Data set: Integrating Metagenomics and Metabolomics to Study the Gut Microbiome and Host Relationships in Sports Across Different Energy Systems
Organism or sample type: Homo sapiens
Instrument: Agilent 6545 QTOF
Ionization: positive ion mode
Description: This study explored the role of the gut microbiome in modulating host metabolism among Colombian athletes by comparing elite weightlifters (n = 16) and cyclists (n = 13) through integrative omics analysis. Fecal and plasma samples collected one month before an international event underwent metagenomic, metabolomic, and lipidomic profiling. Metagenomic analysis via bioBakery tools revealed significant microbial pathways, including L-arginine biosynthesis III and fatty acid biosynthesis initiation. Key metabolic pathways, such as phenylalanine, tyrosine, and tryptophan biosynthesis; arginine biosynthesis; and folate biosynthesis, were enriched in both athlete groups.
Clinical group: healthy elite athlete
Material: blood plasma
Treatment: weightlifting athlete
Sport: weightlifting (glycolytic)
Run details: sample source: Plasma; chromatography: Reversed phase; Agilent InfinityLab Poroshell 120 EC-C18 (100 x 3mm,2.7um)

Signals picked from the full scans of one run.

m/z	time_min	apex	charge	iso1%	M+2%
105.935	11.82	2.6e3	-	-	-
55.935	11.82	1.3e3	-	-	-
573.442	11.84	1.4e3	-	-	-
106.086	11.84	1.3e3	-	-	-
316.285	11.85	2.2e3	-	-	-
281.248	11.85	1.6e3	-	-	-
528.411	11.87	4.6e3	1	28	-
161.096	11.87	2.4e3	-	-	-
484.385	11.89	4.5e3	1	24	-
581.309	11.89	3.2e3	1	38	-
71.930	11.89	3.0e3	-	-	-
440.358	11.89	2.8e3	1	39	-
379.306	11.89	2.1e3	-	-	-
335.280	11.89	2.1e3	-	-	-
396.333	11.89	1.6e3	-	-	-
136.048	11.90	1.2e3	-	-	-
372.348	11.92	4.6e3	-	-	-
90.948	11.92	2.8e3	-	-	-
447.347	11.94	2.4e3	1	48	-
568.429	11.94	1.8e3	-	-	-
67.998	11.94	1.4e3	-	-	-
219.175	11.95	3.5e3	-	-	-
440.315	11.95	2.9e3	1	38	-
327.338	11.95	2.0e3	-	-	-
114.091	11.95	1.2e3	-	-	-
428.374	11.97	6.7e3	1	39	-
502.291	11.97	3.4e3	-	-	-
462.297	11.97	1.9e3	-	-	-
732.509	11.97	1.5e3	-	-	-
339.290	11.99	6.9e3	1	22	-
207.174	11.99	1.9e3	-	-	-
227.201	11.99	1.6e3	-	-	-
158.154	11.99	1.4e3	-	-	-
532.338	11.99	1.3e3	-	-	-
660.306	12.00	3.5e3	1	32	-
679.232	12.00	2.1e3	-	-	-
669.204	12.00	2.1e3	-	-	-
671.202	12.00	1.8e3	-	-	-
768.555	12.00	1.7e3	-	-	-
644.458	12.00	1.6e3	-	-	-
644.264	12.02	3.6e3	1	49	39
367.285	12.02	2.5e3	-	-	-
605.278	12.02	1.9e3	-	-	-
642.302	12.02	1.8e3	-	-	-
556.407	12.02	1.8e3	-	-	-
604.270	12.02	1.6e3	-	-	-
688.484	12.02	1.2e3	-	-	-
611.245	12.04	4.3e3	1	34	36
520.318	12.04	3.4e3	-	-	-
590.332	12.04	2.6e3	1	55	75
581.278	12.04	1.8e3	1	50	-
530.318	12.04	1.8e3	-	-	-
1092.600	12.04	1.7e3	1	75	-
505.389	12.04	1.4e3	-	-	-
612.327	12.04	1.4e3	-	-	-
789.994	12.04	1.3e3	-	-	-
564.325	12.05	7.2e3	1	31	35
550.315	12.05	7.1e3	2	57	-
1081.660	12.05	6.8e3	-	-	-
1087.669	12.05	6.1e3	1	46	21
548.814	12.05	5.7e3	2	92	-
809.990	12.05	5.6e3	2	92	-
867.359	12.05	5.3e3	1	43	-
1035.191	12.05	5.0e3	-	-	-
578.276	12.05	4.9e3	1	50	45
572.372	12.05	4.7e3	1	25	-
125.000	12.05	4.7e3	-	-	-
1026.694	12.05	4.6e3	-	-	-
606.308	12.05	4.3e3	1	28	-
1027.670	12.05	4.2e3	1	57	-
258.111	12.05	3.9e3	-	-	-
794.014	12.05	3.9e3	-	-	-
1017.689	12.05	3.7e3	1	85	-
617.278	12.05	3.1e3	1	42	50
775.011	12.05	2.9e3	-	-	-
805.009	12.05	2.8e3	-	-	-
639.435	12.05	2.5e3	-	-	-
559.801	12.05	2.4e3	-	-	-
590.327	12.05	2.4e3	1	58	79
1056.620	12.05	2.3e3	-	-	-
437.326	12.05	2.1e3	-	-	-
528.816	12.05	2.1e3	2	81	-
1036.693	12.05	1.7e3	-	-	-
614.248	12.05	1.6e3	-	-	-
564.355	12.05	1.6e3	-	-	-
593.278	12.05	1.6e3	-	-	-
679.420	12.05	1.4e3	-	-	-
714.343	12.05	1.3e3	-	-	-
822.535	12.05	1.3e3	-	-	-
521.334	12.05	1.2e3	-	-	-
925.118	12.05	1.2e3	1	67	-
485.264	12.07	6.2e3	1	23	-
576.277	12.07	3.6e3	1	53	-
533.340	12.07	3.3e3	2	73	-
624.281	12.07	2.8e3	1	32	48
240.100	12.07	2.1e3	-	-	-
802.504	12.07	1.8e3	-	-	-
831.333	12.07	1.6e3	-	-	-
821.977	12.07	1.3e3	-	-	-
1023.677	12.08	4.5e3	-	-	-
689.260	12.08	2.8e3	1	47	-
632.312	12.08	2.0e3	-	-	-
889.339	12.08	2.0e3	-	-	-
600.433	12.08	1.4e3	-	-	-
627.261	12.10	2.6e3	-	-	-
277.180	12.10	2.6e3	-	-	-
417.337	12.10	2.6e3	-	-	-
262.145	12.10	1.8e3	-	-	-
298.365	12.12	1.8e3	-	-	-
414.358	12.13	2.1e3	-	-	-
511.399	12.15	1.2e3	-	-	-
249.185	12.15	1.2e3	-	-	-
119.086	12.17	3.3e3	-	-	-
325.144	12.17	1.6e3	-	-	-
225.131	12.17	1.3e3	-	-	-
530.324	12.18	3.9e3	-	-	-
365.136	12.18	2.6e3	-	-	-
96.938	12.18	1.2e3	-	-	-
89.940	12.18	1.2e3	-	-	-
163.075	12.20	6.0e3	-	-	-
299.162	12.20	5.6e3	-	-	-
105.034	12.20	5.2e3	-	-	-
421.233	12.20	4.7e3	-	-	-
445.295	12.20	4.0e3	-	-	-
102.947	12.20	1.3e3	-	-	-
228.269	12.20	1.3e3	-	-	-
548.372	12.22	6.9e3	1	37	-
545.343	12.23	3.0e3	-	-	-
298.368	12.23	1.3e3	-	-	-
394.328	12.23	1.1e3	-	-	-
588.413	12.25	1.2e3	-	-	-
532.339	12.27	7.1e3	-	-	-
539.247	12.27	2.3e3	-	-	-
534.293	12.27	2.0e3	-	-	-
416.372	12.27	1.8e3	1	37	-
225.185	12.27	1.3e3	-	-	-
548.312	12.27	1.2e3	-	-	-
332.350	12.27	1.2e3	-	-	-
271.264	12.30	1.8e3	-	-	-
452.374	12.32	5.7e3	1	25	-
358.368	12.32	2.8e3	-	-	-
568.428	12.32	2.6e3	-	-	-
385.379	12.33	2.8e3	-	-	-
458.349	12.33	1.9e3	-	-	-
219.175	12.33	1.7e3	-	-	-
309.327	12.35	6.1e3	-	-	-
324.326	12.35	1.9e3	-	-	-
395.278	12.35	1.7e3	-	-	-
566.399	12.35	1.4e3	-	-	-
249.185	12.37	1.2e3	-	-	-
101.060	12.38	8.0e3	-	-	-
111.044	12.38	6.0e3	-	-	-
369.385	12.38	5.2e3	1	24	-
281.173	12.38	4.8e3	-	-	-
440.411	12.38	3.5e3	1	27	-
129.055	12.38	2.9e3	-	-	-
324.363	12.38	2.5e3	-	-	-
83.050	12.38	2.5e3	-	-	-
544.387	12.38	2.4e3	2	60	-
186.222	12.38	1.3e3	-	-	-
464.314	12.40	7.7e3	1	26	-
132.102	12.40	1.4e3	-	-	-
185.117	12.40	1.4e3	-	-	-
140.068	12.40	1.2e3	-	-	-
578.337	12.40	1.2e3	-	-	-
530.359	12.41	8.3e3	1	31	-
522.876	12.41	2.2e3	-	-	-
546.333	12.41	1.4e3	-	-	-
905.481	12.41	1.3e3	-	-	-
607.291	12.41	1.3e3	-	-	-
139.112	12.41	1.2e3	-	-	-
104.107	12.43	7.6e3	-	-	-
609.273	12.43	1.9e3	-	-	-
648.306	12.43	1.7e3	-	-	-
677.259	12.43	1.2e3	-	-	-
500.362	12.45	5.0e3	2	59	-
491.848	12.45	2.1e3	2	91	-
716.431	12.45	1.6e3	1	61	-
478.347	12.46	5.0e3	2	55	-
570.353	12.46	4.0e3	1	36	-
259.112	12.46	3.1e3	-	-	-
469.835	12.46	2.9e3	2	71	-
346.009	12.46	1.5e3	-	-	-
528.342	12.46	1.5e3	-	-	-
117.935	12.46	1.3e3	-	-	-
271.319	12.48	2.0e3	-	-	-
572.452	12.48	1.9e3	-	-	-
456.337	12.50	4.9e3	2	55	-
447.823	12.50	4.4e3	2	38	-
608.385	12.50	1.4e3	-	-	-
443.204	12.51	3.2e3	-	-	-
459.180	12.51	3.0e3	1	24	-
319.285	12.51	2.8e3	-	-	-
421.225	12.51	2.4e3	-	-	-
341.267	12.51	2.1e3	-	-	-
894.635	12.51	2.0e3	1	54	-
850.610	12.53	3.5e3	1	46	-
425.809	12.53	3.2e3	2	44	-
548.334	12.53	3.1e3	-	-	-
273.185	12.53	2.8e3	-	-	-
161.096	12.53	2.6e3	-	-	-
522.378	12.53	1.3e3	-	-	-
101.949	12.53	1.3e3	-	-	-
371.101	12.55	7.8e3	1	33	24
297.083	12.55	5.4e3	-	-	-
224.064	12.55	4.9e3	-	-	-
411.094	12.55	4.8e3	-	-	-
207.033	12.55	4.4e3	-	-	-
225.061	12.55	3.7e3	-	-	-
149.059	12.55	2.3e3	-	-	-
434.322	12.55	2.2e3	-	-	-
327.197	12.55	2.1e3	-	-	-
357.068	12.55	2.0e3	-	-	-
417.298	12.55	1.3e3	-	-	-
207.175	12.55	1.2e3	-	-	-
808.637	12.55	1.2e3	-	-	-
324.363	12.56	4.2e3	1	29	-
279.233	12.56	2.3e3	-	-	-
114.091	12.56	1.2e3	-	-	-
766.534	12.58	1.6e3	-	-	-
141.114	12.58	1.4e3	-	-	-
239.201	12.58	1.3e3	-	-	-
371.163	12.58	1.2e3	-	-	-
122.054	12.60	1.5e3	-	-	-
399.178	12.61	2.8e3	-	-	-
125.000	12.61	1.3e3	-	-	-
93.034	12.63	8.6e3	-	-	-
811.669	12.63	8.1e3	1	56	-
121.040	12.63	7.5e3	-	-	-
139.003	12.63	7.4e3	-	-	-
757.622	12.63	6.9e3	-	-	-
792.591	12.63	6.0e3	1	65	-
706.540	12.63	5.3e3	1	40	-
598.387	12.63	5.0e3	1	28	-
590.384	12.63	4.5e3	-	-	-
496.374	12.63	4.3e3	1	39	-
770.568	12.63	3.9e3	-	-	-
809.650	12.63	3.7e3	-	-	-
719.572	12.63	3.6e3	1	42	-
302.020	12.63	3.4e3	-	-	-
734.569	12.63	3.3e3	-	-	-
687.544	12.63	3.1e3	-	-	-
701.559	12.63	2.8e3	1	48	-
68.997	12.63	2.4e3	-	-	-
157.013	12.63	2.2e3	-	-	-
150.050	12.63	2.2e3	-	-	-
798.601	12.63	2.2e3	1	59	-
111.044	12.63	2.1e3	-	-	-
715.576	12.63	1.9e3	-	-	-
838.631	12.63	1.6e3	-	-	-
385.307	12.63	1.5e3	-	-	-
800.669	12.63	1.3e3	-	-	-
288.254	12.63	1.2e3	-	-	-
781.617	12.63	1.2e3	-	-	-
732.555	12.65	8.4e3	1	44	-
705.590	12.65	8.2e3	1	52	17
834.601	12.65	6.5e3	1	61	-
744.588	12.65	6.4e3	1	49	-
191.143	12.65	6.3e3	-	-	-
360.363	12.65	6.0e3	1	29	-
306.091	12.65	5.1e3	-	-	-
689.560	12.65	5.0e3	1	38	-
813.682	12.65	4.3e3	1	49	25
746.603	12.65	3.5e3	1	43	-
291.068	12.65	3.4e3	-	-	-
746.570	12.65	3.4e3	1	60	-
769.558	12.65	3.4e3	-	-	-
818.605	12.65	2.8e3	1	38	-
730.538	12.65	2.7e3	-	-	-
744.555	12.65	2.3e3	1	75	-
773.644	12.65	2.2e3	-	-	-
797.588	12.65	2.2e3	-	-	-
717.590	12.65	1.9e3	-	-	-
568.389	12.65	1.9e3	-	-	-
209.154	12.65	1.9e3	-	-	-
165.091	12.65	1.6e3	-	-	-
820.617	12.65	1.4e3	1	83	-
566.456	12.65	1.4e3	-	-	-
395.277	12.66	4.6e3	-	-	-
772.619	12.66	2.6e3	1	65	-
281.248	12.66	2.3e3	-	-	-
675.543	12.66	2.1e3	-	-	-
788.663	12.66	2.0e3	-	-	-
479.335	12.66	1.8e3	-	-	-
315.196	12.66	1.6e3	-	-	-
263.238	12.66	1.3e3	-	-	-
225.131	12.66	1.3e3	-	-	-
301.217	12.68	3.3e3	-	-	-
272.260	12.68	1.2e3	-	-	-
546.374	12.70	1.7e3	2	102	-
613.453	12.70	1.7e3	-	-	-
461.326	12.70	1.4e3	-	-	-
249.186	12.70	1.2e3	-	-	-
540.427	12.71	3.3e3	-	-	-
372.348	12.71	1.8e3	-	-	-
658.475	12.71	1.3e3	-	-	-
82.938	12.71	1.2e3	-	-	-
463.342	12.71	1.2e3	-	-	-
524.365	12.73	4.8e3	2	55	-
569.427	12.73	3.4e3	1	48	-
101.060	12.73	1.6e3	-	-	-
57.070	12.73	1.4e3	-	-	-
401.266	12.73	1.3e3	-	-	-
536.372	12.74	5.2e3	1	40	-
363.311	12.74	4.9e3	1	29	-
385.293	12.74	4.6e3	-	-	-
487.232	12.74	4.1e3	1	36	-
503.206	12.74	3.6e3	-	-	-
380.337	12.74	2.2e3	-	-	-
614.449	12.74	1.7e3	-	-	-
502.348	12.76	4.6e3	2	50	-
224.128	12.76	4.1e3	-	-	-
465.250	12.76	4.0e3	-	-	-
525.398	12.76	3.2e3	1	45	-
158.154	12.76	1.6e3	-	-	-
165.055	12.76	1.6e3	-	-	-
471.822	12.78	3.4e3	2	59	-
493.835	12.78	1.8e3	2	69	-
298.366	12.78	1.5e3	-	-	-
860.498	12.78	1.4e3	-	-	-
481.374	12.79	4.2e3	-	-	-
480.336	12.81	4.7e3	2	51	-
161.096	12.81	2.7e3	-	-	-
459.329	12.81	2.0e3	-	-	-
942.636	12.81	1.4e3	1	69	-
482.325	12.83	7.4e3	1	29	-
341.305	12.83	5.9e3	-	-	-
437.347	12.83	5.8e3	1	36	-
395.278	12.83	4.8e3	-	-	-
305.269	12.83	4.6e3	-	-	-
311.295	12.83	4.3e3	-	-	-
355.285	12.83	2.7e3	-	-	-
534.392	12.83	2.6e3	-	-	-
458.324	12.83	2.6e3	2	73	-
195.122	12.83	2.0e3	-	-	-
177.112	12.83	1.8e3	-	-	-
772.468	12.83	1.5e3	-	-	-
327.251	12.83	1.2e3	-	-	-
496.377	12.84	4.2e3	1	44	-
898.611	12.84	4.1e3	1	51	-
449.809	12.84	3.3e3	2	51	-
227.201	12.84	2.1e3	-	-	-
415.304	12.84	1.7e3	-	-	-
177.128	12.84	1.2e3	-	-	-
796.583	12.86	2.0e3	-	-	-
427.798	12.86	1.6e3	-	-	-
239.149	12.86	1.5e3	-	-	-
132.102	12.88	1.5e3	-	-	-
87.937	12.88	1.2e3	-	-	-
763.562	12.88	1.2e3	-	-	-
494.362	12.89	3.1e3	-	-	-
770.567	12.89	1.9e3	-	-	-
222.113	12.89	1.8e3	-	-	-
228.233	12.89	1.5e3	-	-	-
424.364	12.91	5.9e3	-	-	-
429.319	12.91	4.8e3	1	33	-
531.258	12.91	2.9e3	-	-	-
407.336	12.91	2.8e3	-	-	-
1048.739	12.93	7.8e3	-	-	-
646.279	12.93	6.0e3	1	52	-
104.107	12.93	5.9e3	-	-	-
820.527	12.93	4.9e3	-	-	-
506.361	12.93	4.8e3	-	-	-
623.291	12.93	3.9e3	-	-	-
626.298	12.93	3.6e3	1	40	-
606.286	12.93	3.1e3	-	-	-
487.281	12.93	2.7e3	-	-	-
624.296	12.93	2.6e3	-	-	-
240.100	12.93	2.5e3	-	-	-
869.375	12.93	2.2e3	-	-	-
662.254	12.93	2.2e3	-	-	-
613.261	12.93	1.6e3	1	49	-
619.295	12.93	1.4e3	-	-	-
691.275	12.93	1.4e3	-	-	-
768.549	12.94	5.5e3	1	30	-
259.170	12.94	2.7e3	-	-	-
607.292	12.94	2.1e3	-	-	-
368.425	12.94	1.8e3	-	-	-
504.320	12.94	1.4e3	-	-	-
798.629	12.94	1.3e3	-	-	-
463.342	12.96	2.2e3	-	-	-
167.994	12.96	2.0e3	-	-	-
405.338	12.96	1.4e3	-	-	-
503.334	12.96	1.3e3	-	-	-
547.232	12.96	1.2e3	-	-	-
395.240	12.98	2.2e3	-	-	-
772.623	12.98	1.5e3	-	-	-
754.538	12.98	1.4e3	-	-	-
705.479	12.99	1.5e3	-	-	-
82.938	12.99	1.4e3	-	-	-
788.557	13.01	1.2e3	-	-	-
881.484	13.03	1.8e3	-	-	-
298.366	13.03	1.3e3	-	-	-
661.453	13.03	1.3e3	-	-	-
489.319	13.03	1.2e3	-	-	-
139.002	13.03	1.2e3	-	-	-
454.390	13.04	7.6e3	1	26	-
468.390	13.04	5.8e3	1	38	-
575.284	13.04	5.6e3	1	22	-
232.170	13.04	4.2e3	-	-	-
